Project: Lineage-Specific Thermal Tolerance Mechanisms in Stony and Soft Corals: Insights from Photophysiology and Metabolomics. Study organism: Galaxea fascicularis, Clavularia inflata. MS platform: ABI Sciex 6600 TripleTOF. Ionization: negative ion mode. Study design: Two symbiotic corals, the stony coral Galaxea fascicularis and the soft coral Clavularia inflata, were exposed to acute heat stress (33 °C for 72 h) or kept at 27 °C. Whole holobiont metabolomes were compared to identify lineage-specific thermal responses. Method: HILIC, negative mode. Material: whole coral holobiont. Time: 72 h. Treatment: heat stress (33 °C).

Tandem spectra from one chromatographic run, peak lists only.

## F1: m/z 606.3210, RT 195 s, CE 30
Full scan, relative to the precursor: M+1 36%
MZ: 222.0039 526.2909 546.3057
RelativeIntensity: 6 5 100

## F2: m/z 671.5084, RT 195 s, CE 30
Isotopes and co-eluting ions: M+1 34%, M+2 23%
MZ: 124.0158 438.3073 671.5184
RelativeIntensity: 4 1 100

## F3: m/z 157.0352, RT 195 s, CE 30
MZ: 59.0150
RelativeIntensity: 100

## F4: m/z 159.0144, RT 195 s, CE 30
MZ: 59.0142 69.0342 75.0119 97.0320 99.9274 116.9286 123.9030
RelativeIntensity: 100 13 20 23 8 17 35

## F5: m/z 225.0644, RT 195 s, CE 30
MZ: 59.0148 61.9889
RelativeIntensity: 100 92

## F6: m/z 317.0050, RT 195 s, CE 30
MZ: 59.0151 61.9901 115.0267 116.9241 141.0016 159.0106 174.9919 201.0218 217.0140 256.9757 298.9904
RelativeIntensity: 100 14 47 19 15 98 52 12 90 28 45

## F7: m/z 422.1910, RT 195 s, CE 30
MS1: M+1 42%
MZ: 61.9901 130.0881 187.1119 202.0517 212.1473 272.1656 386.2432 392.1871
RelativeIntensity: 16 86 55 100 59 50 99 100

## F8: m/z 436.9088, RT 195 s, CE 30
MZ: 138.0568 142.0277 155.0694 196.0352 399.2574
RelativeIntensity: 12 8 17 15 100

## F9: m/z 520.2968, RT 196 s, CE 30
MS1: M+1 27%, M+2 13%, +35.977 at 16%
MZ: 162.9676 222.0030 438.3008 438.3271 484.3100 484.3275
RelativeIntensity: 3 9 100 5 5 5

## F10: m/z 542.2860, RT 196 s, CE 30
MZ: 78.9567 125.0019 196.0352 345.2459 395.2568 421.2709 466.3366 467.3253 467.3439 468.3059 468.3405 480.3380 480.3645 542.2832
RelativeIntensity: 9 3 4 28 17 37 16 3 12 4 100 23 16 34

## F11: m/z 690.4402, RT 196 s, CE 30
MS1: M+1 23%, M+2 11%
MZ: 347.2589 365.2645 421.2976 439.3067 468.3457 539.3170 539.3311 584.3484 584.3729 598.4008 690.4411
RelativeIntensity: 34 31 13 14 5 25 22 10 31 100 17

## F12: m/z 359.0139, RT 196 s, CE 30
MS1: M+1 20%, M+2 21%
MZ: 59.0138 61.9895 143.0337 156.9799 157.0367 173.0115 201.0277 217.0031 239.0631 287.0790
RelativeIntensity: 45 5 4 3 6 32 35 100 6 6

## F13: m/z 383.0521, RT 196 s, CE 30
MZ: 61.9895 112.0422 217.0128 225.0699
RelativeIntensity: 100 13 37 76

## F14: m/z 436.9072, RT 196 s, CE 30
MZ: 138.0547 140.0112 168.0637 196.0336 202.0536 347.1132 399.2617
RelativeIntensity: 12 8 13 19 14 25 100

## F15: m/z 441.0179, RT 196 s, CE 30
MZ: 201.0246 217.0050 378.1186 397.2513
RelativeIntensity: 16 100 33 34

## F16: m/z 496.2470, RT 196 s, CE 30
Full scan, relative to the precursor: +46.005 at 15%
MZ: 61.9900 71.0151 281.2385 377.2404 414.1901 433.2421 438.3024 496.2525
RelativeIntensity: 14 4 4 24 5 5 100 59

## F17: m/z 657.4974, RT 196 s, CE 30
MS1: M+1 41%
MZ: 124.0185 655.4005 657.5006
RelativeIntensity: 1 1 100

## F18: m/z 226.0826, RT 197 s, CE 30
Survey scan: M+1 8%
MZ: 61.9887
RelativeIntensity: 100

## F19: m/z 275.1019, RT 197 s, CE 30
MZ: 59.0131 61.9862 127.0531 214.9680 214.9772
RelativeIntensity: 7 7 100 39 26

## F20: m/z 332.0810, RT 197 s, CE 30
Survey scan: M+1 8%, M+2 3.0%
MZ: 61.9895 70.0310 120.0123 148.0078
RelativeIntensity: 15 100 14 71

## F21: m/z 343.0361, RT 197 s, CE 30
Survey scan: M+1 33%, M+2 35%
MZ: 59.0143 97.0316 157.0383 201.0269 283.2594
RelativeIntensity: 22 5 22 100 14

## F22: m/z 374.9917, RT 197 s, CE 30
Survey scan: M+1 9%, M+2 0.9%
MZ: 59.0149 156.9834 173.0119 174.9893 217.0056
RelativeIntensity: 10 3 13 3 100

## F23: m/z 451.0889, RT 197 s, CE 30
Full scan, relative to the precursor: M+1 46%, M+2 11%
MZ: 145.0147 196.0341 377.2463 385.2480 413.2470 413.2738 419.0752 438.3000
RelativeIntensity: 9 2 10 7 5 2 3 100

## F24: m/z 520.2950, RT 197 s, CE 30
MZ: 222.0006 377.2399 438.2966 484.3164 520.2894
RelativeIntensity: 12 4 100 9 58

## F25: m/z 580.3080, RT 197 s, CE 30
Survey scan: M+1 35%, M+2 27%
MZ: 520.2888
RelativeIntensity: 100

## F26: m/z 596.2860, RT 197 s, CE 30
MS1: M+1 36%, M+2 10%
MZ: 178.9411 237.9791 536.2701
RelativeIntensity: 3 6 100

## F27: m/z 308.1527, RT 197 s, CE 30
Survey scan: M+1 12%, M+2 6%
MZ: 43.0198 191.1054 213.1177
RelativeIntensity: 45 71 100

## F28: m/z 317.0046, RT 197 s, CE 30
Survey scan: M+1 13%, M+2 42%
MZ: 59.0138 61.9884 75.0073 116.9273 132.9841 156.9798 159.0139 173.0124 174.9902 194.8972 201.0275 216.9363 217.0027 256.9822
RelativeIntensity: 41 7 13 13 11 8 100 16 28 13 13 18 79 37

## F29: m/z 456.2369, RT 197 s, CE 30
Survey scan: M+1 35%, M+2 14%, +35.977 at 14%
MZ: 59.0137 61.9914 253.1956 261.0893 276.1153
RelativeIntensity: 40 25 100 85 87

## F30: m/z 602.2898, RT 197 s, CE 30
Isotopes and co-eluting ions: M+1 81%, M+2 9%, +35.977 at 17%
MZ: 438.2920 444.0768 520.2700 520.3009 602.2842
RelativeIntensity: 44 15 16 100 9

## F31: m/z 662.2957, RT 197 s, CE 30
MZ: 319.2404 519.2542 520.2887 588.3318 602.2910
RelativeIntensity: 25 8 98 100 59

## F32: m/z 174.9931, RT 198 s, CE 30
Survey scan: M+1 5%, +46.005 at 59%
MZ: 59.0135 98.9538 131.0155 159.0340
RelativeIntensity: 100 7 8 9

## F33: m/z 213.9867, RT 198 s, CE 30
MZ: 78.9196 94.0286 130.0920 176.0360
RelativeIntensity: 86 100 15 34

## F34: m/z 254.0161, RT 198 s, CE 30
MZ: 61.9891
RelativeIntensity: 100

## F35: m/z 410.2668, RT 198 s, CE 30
MZ: 61.9889
RelativeIntensity: 100

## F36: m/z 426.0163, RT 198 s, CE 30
MZ: 61.9895 120.0461 138.0564 142.0376 168.0649 202.0545 239.9969 246.0456 306.0224
RelativeIntensity: 10 33 100 34 100 29 31 19 21

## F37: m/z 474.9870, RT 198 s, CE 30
MZ: 138.0554 277.1247 298.9981 316.9528 317.0074 439.2446
RelativeIntensity: 35 50 39 27 100 47

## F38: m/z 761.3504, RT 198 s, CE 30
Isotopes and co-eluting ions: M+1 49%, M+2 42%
MZ: 701.3870 761.3400
RelativeIntensity: 20 100

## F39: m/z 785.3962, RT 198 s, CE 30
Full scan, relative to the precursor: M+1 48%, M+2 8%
MZ: 283.2355 283.2517 287.0837 305.0780 327.2324 397.1304 415.1416 725.3666 725.3909
RelativeIntensity: 9 5 5 9 59 100 64 23 23

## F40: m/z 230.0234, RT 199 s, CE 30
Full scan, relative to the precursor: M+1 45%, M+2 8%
MZ: 77.9658 125.9890
RelativeIntensity: 79 100

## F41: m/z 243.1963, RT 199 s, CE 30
MZ: 61.9901
RelativeIntensity: 100

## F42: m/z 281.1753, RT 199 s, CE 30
MZ: 61.9867
RelativeIntensity: 100

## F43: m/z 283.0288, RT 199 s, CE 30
MZ: 59.0136 139.0573 157.0328 201.0248
RelativeIntensity: 100 22 36 59

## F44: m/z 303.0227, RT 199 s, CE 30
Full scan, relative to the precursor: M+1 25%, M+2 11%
MZ: 59.0145 141.0026 141.0138 159.0136 161.0093 203.0231 240.9751
RelativeIntensity: 76 100 47 94 75 71 62

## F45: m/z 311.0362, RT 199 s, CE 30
MZ: 59.0143 61.9896 136.9891 154.0156 154.0304 311.0351
RelativeIntensity: 22 28 15 44 12 100

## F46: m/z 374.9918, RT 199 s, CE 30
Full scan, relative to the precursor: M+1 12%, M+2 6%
MZ: 59.0134 156.9819 173.0111 217.0023 274.9355
RelativeIntensity: 22 11 19 100 6

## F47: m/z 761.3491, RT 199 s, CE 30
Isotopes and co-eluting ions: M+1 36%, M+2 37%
MZ: 761.3205 761.3758
RelativeIntensity: 50 100

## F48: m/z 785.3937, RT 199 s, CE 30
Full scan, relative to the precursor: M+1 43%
MZ: 125.0229 235.0853 305.0768 327.2342 397.1326 415.1469 419.2619 725.3689 749.3455
RelativeIntensity: 3 3 3 19 100 30 3 22 3

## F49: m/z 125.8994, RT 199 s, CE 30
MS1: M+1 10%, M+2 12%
MZ: 42.0005
RelativeIntensity: 100

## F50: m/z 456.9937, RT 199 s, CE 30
MZ: 217.0016 356.9920
RelativeIntensity: 100 22

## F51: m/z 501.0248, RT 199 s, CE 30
MZ: 201.0216 217.0013
RelativeIntensity: 34 100

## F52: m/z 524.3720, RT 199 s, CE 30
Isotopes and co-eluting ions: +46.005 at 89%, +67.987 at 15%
MZ: 59.0169 450.3413 461.2268
RelativeIntensity: 10 100 13

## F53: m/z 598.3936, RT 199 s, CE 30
MZ: 72.9956 347.2559 379.2819 522.3414 554.2531
RelativeIntensity: 22 71 50 97 100

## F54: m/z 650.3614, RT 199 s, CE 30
MZ: 219.1015 295.2006 339.1887 531.2600 590.3251
RelativeIntensity: 43 75 80 100 35

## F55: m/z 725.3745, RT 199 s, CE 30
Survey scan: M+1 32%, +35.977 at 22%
MZ: 71.0133 101.0253 179.0581 235.0870 253.0918 283.2435 305.0832 309.2072 327.2292 397.1369 415.1346 415.1477 415.1585
RelativeIntensity: 2 4 4 2 7 17 6 5 100 87 42 9 23

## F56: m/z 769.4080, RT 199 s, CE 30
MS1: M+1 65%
MZ: 419.2562 695.4645 751.3920 751.4128 769.4172
RelativeIntensity: 2 9 8 2 100

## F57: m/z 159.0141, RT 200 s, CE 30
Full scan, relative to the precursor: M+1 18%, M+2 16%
MZ: 59.0160 69.0354 84.9382 116.9287
RelativeIntensity: 100 28 31 18

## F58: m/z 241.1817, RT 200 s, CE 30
MZ: 59.0137 61.9901
RelativeIntensity: 100 85

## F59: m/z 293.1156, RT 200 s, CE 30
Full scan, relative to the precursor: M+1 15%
MZ: 164.0692 164.0800
RelativeIntensity: 100 100

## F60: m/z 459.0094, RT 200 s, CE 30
MZ: 59.0170 217.0068 256.9825 272.9535 301.0147 317.0013 370.8859 396.9232 414.9892
RelativeIntensity: 11 21 45 35 24 100 27 28 29

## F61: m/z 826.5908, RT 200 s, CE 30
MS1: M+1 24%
MZ: 752.5074 752.5523 752.5800
RelativeIntensity: 6 58 100

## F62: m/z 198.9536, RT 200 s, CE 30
MZ: 59.0181 116.9348 116.9590 118.0345
RelativeIntensity: 36 100 50 50

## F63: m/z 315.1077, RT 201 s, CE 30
MZ: 59.0155 130.0897 173.0135 255.2230
RelativeIntensity: 100 33 57 69

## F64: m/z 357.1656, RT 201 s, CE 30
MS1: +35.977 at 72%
MZ: 59.0108 130.0857 167.1192 256.9803
RelativeIntensity: 10 10 58 100

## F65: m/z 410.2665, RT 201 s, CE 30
MZ: 59.0127 78.9575 140.0131 349.1992 349.2191 410.2697
RelativeIntensity: 7 9 14 13 30 100

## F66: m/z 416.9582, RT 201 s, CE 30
MZ: 59.0132 61.9873 355.0138 356.9871
RelativeIntensity: 100 10 98 49

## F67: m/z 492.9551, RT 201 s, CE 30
MZ: 61.9879 168.0657 334.9651 430.8595
RelativeIntensity: 40 100 94 53

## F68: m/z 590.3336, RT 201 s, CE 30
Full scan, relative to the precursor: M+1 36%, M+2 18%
MZ: 218.1277 572.2693
RelativeIntensity: 100 54

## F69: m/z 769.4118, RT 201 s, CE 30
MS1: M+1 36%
MZ: 751.4020 769.4148
RelativeIntensity: 10 100

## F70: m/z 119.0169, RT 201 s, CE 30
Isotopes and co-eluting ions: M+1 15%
MZ: 59.0152
RelativeIntensity: 100

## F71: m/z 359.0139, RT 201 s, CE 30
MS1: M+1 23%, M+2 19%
MZ: 59.0141 156.9826 157.0375 173.0137 201.0265 217.0016
RelativeIntensity: 32 6 9 17 32 100

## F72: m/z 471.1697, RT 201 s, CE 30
MZ: 61.9881
RelativeIntensity: 100

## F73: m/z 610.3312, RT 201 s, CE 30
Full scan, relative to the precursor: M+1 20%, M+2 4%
MZ: 140.0113 153.0017 179.0145 196.0416 211.1357 325.2046 345.2386 363.2469 365.1690 522.2471 536.3796 550.3239 578.2996 610.3293
RelativeIntensity: 15 16 4 6 10 13 5 25 22 100 25 3 34 74

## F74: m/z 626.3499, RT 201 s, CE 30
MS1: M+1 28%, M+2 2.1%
MZ: 137.0581 218.1033 236.1149 271.2014 271.2084 315.1916 333.2067 507.2390 507.2611 552.3104 552.3544
RelativeIntensity: 2 11 4 7 3 8 27 9 4 100 4

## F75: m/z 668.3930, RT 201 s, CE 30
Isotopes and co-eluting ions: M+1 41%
MZ: 72.9911 319.2317 375.2216 491.2267 491.2563 549.2594 594.3502 668.4019
RelativeIntensity: 3 2 7 5 8 5 14 100

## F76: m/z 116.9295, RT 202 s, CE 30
MZ: 99.9269
RelativeIntensity: 100

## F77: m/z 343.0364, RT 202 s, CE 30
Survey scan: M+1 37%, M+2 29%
MZ: 59.0154 61.9878 115.0131 157.0360 168.0664 201.0251 283.2670
RelativeIntensity: 51 5 4 17 6 100 14

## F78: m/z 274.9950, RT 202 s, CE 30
MZ: 59.0152 82.0316 89.0272 98.9936 112.9793 114.9688 115.0184 117.0022 158.9549 172.9636 214.9207 214.9683 238.9786 256.9869
RelativeIntensity: 69 11 18 62 26 27 27 64 23 8 95 100 29 50

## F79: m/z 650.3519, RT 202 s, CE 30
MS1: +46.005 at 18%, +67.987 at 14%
MZ: 371.2155 419.2536 419.2713 531.2441 531.2641 563.3276 563.3520 576.3027
RelativeIntensity: 23 12 86 14 21 100 43 29

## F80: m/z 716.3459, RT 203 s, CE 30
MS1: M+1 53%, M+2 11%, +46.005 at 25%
MZ: 61.9904 163.0726 163.0781 468.2045 468.2311 482.2224 482.2486 496.2564 716.3359
RelativeIntensity: 9 20 44 33 100 51 17 69 62

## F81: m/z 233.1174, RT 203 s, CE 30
MZ: 59.0129
RelativeIntensity: 100

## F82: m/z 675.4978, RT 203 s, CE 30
MZ: 124.0169 253.0875 277.2167 397.1268 397.1400 415.1481 675.5079
RelativeIntensity: 13 6 12 50 19 55 100

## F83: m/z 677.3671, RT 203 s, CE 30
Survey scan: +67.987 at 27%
MZ: 279.2407 397.1432 415.1462 460.2150 460.2361 490.2492 668.3038 675.5279
RelativeIntensity: 49 100 48 13 38 13 31 31

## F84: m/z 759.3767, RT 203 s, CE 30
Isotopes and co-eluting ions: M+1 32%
MZ: 235.0746 235.0962 301.2161 397.1307 415.1412 699.3097 699.3461 699.3661
RelativeIntensity: 4 4 30 100 38 4 14 23

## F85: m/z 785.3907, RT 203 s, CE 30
MZ: 235.0841 327.2305 397.1367 415.1497 725.3397 725.3511 725.3762 725.4260
RelativeIntensity: 8 63 100 71 4 8 22 26

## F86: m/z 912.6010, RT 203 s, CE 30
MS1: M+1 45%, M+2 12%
MZ: 89.0239 179.0540 221.0669 750.5334 912.6116
RelativeIntensity: 1 1 1 1 100

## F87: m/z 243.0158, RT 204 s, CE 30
MZ: 44.9993 61.9881
RelativeIntensity: 17 100

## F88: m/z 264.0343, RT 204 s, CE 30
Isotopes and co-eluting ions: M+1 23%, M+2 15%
MZ: 59.0154 78.0345 122.0238
RelativeIntensity: 2 100 37

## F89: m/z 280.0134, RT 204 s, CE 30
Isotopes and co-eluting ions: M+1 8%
MZ: 61.9892 78.0353 80.9662 122.0264 156.9915
RelativeIntensity: 79 60 7 100 23

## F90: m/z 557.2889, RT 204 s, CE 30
MZ: 495.2430
RelativeIntensity: 100

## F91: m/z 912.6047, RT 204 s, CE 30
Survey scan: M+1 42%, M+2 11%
MZ: 179.0517 912.6069
RelativeIntensity: 1 100
